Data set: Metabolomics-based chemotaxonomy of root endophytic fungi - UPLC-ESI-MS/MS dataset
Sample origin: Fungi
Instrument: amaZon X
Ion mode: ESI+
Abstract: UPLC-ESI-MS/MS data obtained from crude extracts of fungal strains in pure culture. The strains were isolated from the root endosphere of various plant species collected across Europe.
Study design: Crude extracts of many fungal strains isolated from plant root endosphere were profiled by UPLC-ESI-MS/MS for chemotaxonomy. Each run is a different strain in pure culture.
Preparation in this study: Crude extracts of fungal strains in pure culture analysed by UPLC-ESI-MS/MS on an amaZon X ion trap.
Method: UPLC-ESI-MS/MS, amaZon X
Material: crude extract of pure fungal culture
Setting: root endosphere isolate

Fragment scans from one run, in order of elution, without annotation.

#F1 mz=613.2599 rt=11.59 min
strong (>30%): 597.1700 533.1034
medium (5-30%): 531.0260 532.0545 595.4653 567.3226 460.9082 596.3922 594.3666 284.8107 566.9345 531.1371 277.0219 593.3868 435.0926 278.9862 382.9602 570.2576

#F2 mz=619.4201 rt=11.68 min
strong (>30%): 601.1335 602.2236
medium (5-30%): 485.0314 603.2037 486.0558 499.3125 617.3509 500.2525
weak (<5%): 574.3688 368.3703 600.2292

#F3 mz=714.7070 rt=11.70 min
strong (>30%): 696.3532 640.3533 697.2639
medium (5-30%): 641.3398 697.5062 695.7263
weak (<5%): 695.2885 666.4197

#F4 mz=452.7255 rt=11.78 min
strong (>30%): 312.2128
medium (5-30%): 313.2204 310.2390 184.1296 172.1252

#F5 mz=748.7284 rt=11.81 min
strong (>30%): 510.0517 511.0923 729.3899
medium (5-30%): 709.3762 337.0737 575.3444 702.3913 493.0192 552.3037 353.0806 687.2552 700.1513 411.9200 668.3040 280.2407 410.9532 388.7733 666.1962

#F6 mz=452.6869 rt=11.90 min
strong (>30%): 312.1991
medium (5-30%): 313.1567 310.1866 172.0833
weak (<5%): 184.1234

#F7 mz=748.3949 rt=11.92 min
strong (>30%): 409.9043 410.9969 675.3657 490.1490 729.4239 510.0213 617.3271 352.9596 321.0844 730.3869 665.2930 666.0845 431.8969 449.1419 702.1495 732.2717 404.8655 406.9303

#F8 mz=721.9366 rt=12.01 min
strong (>30%): 397.0561 641.0660
medium (5-30%): 409.1470 640.3125 636.3472 403.8986 373.1467 703.3515 568.9594 645.2099 564.1581 599.2700 682.0532 533.1652 637.8952 639.0674 601.0896 659.7719

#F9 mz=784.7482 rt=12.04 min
strong (>30%): 633.2990 703.8868 359.8312 444.9905 723.3939 783.0797 703.3359 739.3151 261.8245 703.0480 527.1155 614.3344 767.6788 500.2687 766.2587 776.4594 438.0219 547.3969

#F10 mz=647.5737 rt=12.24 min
strong (>30%): 441.0039 603.1603 527.2244 442.0363 564.0642 567.1280 591.1422 631.5531
medium (5-30%): 566.7297 629.0369 565.2201 604.4593 611.3040 596.9618 210.9594 565.9590 570.2393 564.9885

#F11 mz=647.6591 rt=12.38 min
strong (>30%): 441.0875 565.1267 591.2421 385.0222 592.2801
medium (5-30%): 442.0454 290.9982 630.1436 567.0406 350.1094 347.0645 328.9130 442.2166 601.5668 535.0812 403.0876 588.1940 629.0786

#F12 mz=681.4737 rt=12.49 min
strong (>30%): 565.2224 566.2898
medium (5-30%): 598.0625 663.3756 664.5722 661.5510 377.0859 535.0726 326.8757 369.1493 300.0085 327.8866 497.2640 599.3029 428.0159 637.2420 537.2495 283.2692

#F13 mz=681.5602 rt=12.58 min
strong (>30%): 663.2968 565.1342 566.1969 326.9578 663.4433 634.4996 323.2017 374.9256 664.4445 492.0452
medium (5-30%): 258.9905 550.9280 632.5219 497.2109 665.3680 599.8972 637.4907 554.1781

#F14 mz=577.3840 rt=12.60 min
strong (>30%): 324.8635 559.1737 575.3077
medium (5-30%): 495.0392 445.0443 446.0209 447.1992 325.0188 220.9597 432.9664 494.0347 435.0223 559.3196 541.3103 530.1483 295.1562 306.9771 321.9019

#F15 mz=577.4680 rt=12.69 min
strong (>30%): 495.0190 295.2030 446.1109
medium (5-30%): 575.2050 296.2248 447.9597 496.2274 497.1974 559.0493 419.0491 425.8977 559.2484 324.9195 163.1156 414.1780 252.1780 494.0748 478.1783

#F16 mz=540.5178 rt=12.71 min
strong (>30%): 311.1426 256.1447
medium (5-30%): 284.1098 283.1229 521.0872 272.0171 296.8655 477.9617 312.1780 523.2720 535.3344 395.8658 494.9281 497.2826 250.0710 338.9924 159.9908 256.9916

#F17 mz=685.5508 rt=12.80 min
strong (>30%): 666.4231 666.6810 506.1539 667.2026 667.5473
medium (5-30%): 580.3939 418.9906 415.9677 640.2908 556.8668 385.1156 506.7096 639.3073 641.1352 596.3358 313.0452 431.9908 639.5156

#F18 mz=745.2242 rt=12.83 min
strong (>30%): 566.2382 566.7140
medium (5-30%): 387.0449 567.1909 388.0263 341.1497 565.3176

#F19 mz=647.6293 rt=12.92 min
strong (>30%): 441.0599 591.2698 385.0093
medium (5-30%): 442.0822 592.3008 346.9717 328.9632 290.9108 234.9688 386.0640
weak (<5%): 566.0465 603.2655 423.0691 565.0267 367.9904

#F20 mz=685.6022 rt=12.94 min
strong (>30%): 666.7808 667.7994 575.1768 603.2432 666.4271 649.4669 515.1113 515.2701 597.1897 341.0531 668.3377 667.3392 315.7409 602.8774 459.0061 559.2855 667.5576 514.1772

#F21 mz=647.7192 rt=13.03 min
strong (>30%): 441.0389 591.2915 384.9945
medium (5-30%): 592.2494 442.0692 328.9934 346.9870 565.1649 234.8773 290.9075 385.9775 593.2912 564.0706
weak (<5%): 567.1138 480.0956

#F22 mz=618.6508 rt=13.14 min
strong (>30%): 570.2825 558.2609 559.2424 600.3268 530.2332
medium (5-30%): 528.1942 529.1315 527.9312 519.3109 576.3027 318.0373 540.1575 518.3663 599.3409 259.9945 299.8830 337.2387 257.9379

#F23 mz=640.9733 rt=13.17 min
strong (>30%): 283.0912
medium (5-30%): 623.3861 639.3510 557.1411 284.0929 597.2664 581.1953 391.0235 601.1780 558.1700 595.1252 621.0221 500.8966 556.1156 455.3421 624.0218 254.9905 556.7406

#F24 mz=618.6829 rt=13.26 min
strong (>30%): 537.1099 278.8968 531.1791 333.3030 362.0842 276.8342 378.0230 317.0242 320.0645 362.9911 601.2781 538.1883 603.3810
medium (5-30%): 573.4155 536.0383 309.0787 310.0843 399.9283

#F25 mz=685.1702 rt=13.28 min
strong (>30%): 683.4886 515.2272 328.9344 640.2715 400.1156 538.9907 667.6473 458.9284 312.1563 666.5360 533.0530 567.1077 521.2260 553.1468 680.3659 647.3306 403.9905 597.2268

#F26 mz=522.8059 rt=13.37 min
strong (>30%): 298.1962 270.1751
medium (5-30%): 271.1835 483.4280 376.9039 299.1425 505.1624 441.3032 461.2656 499.8981
weak (<5%): 503.8035 437.0553 481.0404

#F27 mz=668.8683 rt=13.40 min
strong (>30%): 283.0651 311.1315 312.2339
medium (5-30%): 569.3972 284.0569 479.9917 279.1470 485.2868 337.2717 623.9594 590.2092 386.0921 512.2097 614.4922 348.0218 608.6792 184.9904 488.1468

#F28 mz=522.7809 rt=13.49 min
strong (>30%): 298.2095 270.1388
medium (5-30%): 297.8504 282.8817 265.0227 507.2302 299.2470 505.1511 476.2094 379.1468 421.3967 341.9936 479.3327 438.8699 285.0219 271.1797 185.1472 180.9577

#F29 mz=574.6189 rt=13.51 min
strong (>30%): 556.3813 538.3878 557.4044
medium (5-30%): 280.1726 539.3846 276.1438 259.0585 558.3898 394.1374 376.1177 510.3953 277.1225
weak (<5%): 294.0854

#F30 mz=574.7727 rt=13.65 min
strong (>30%): 556.4331 538.3920
medium (5-30%): 557.3436 376.1848 280.1191 539.4009 394.1299 526.3632 259.0240 262.9220 558.3901 556.0592 277.0872 529.2449 559.1108 282.0218 276.2142
weak (<5%): 292.1157
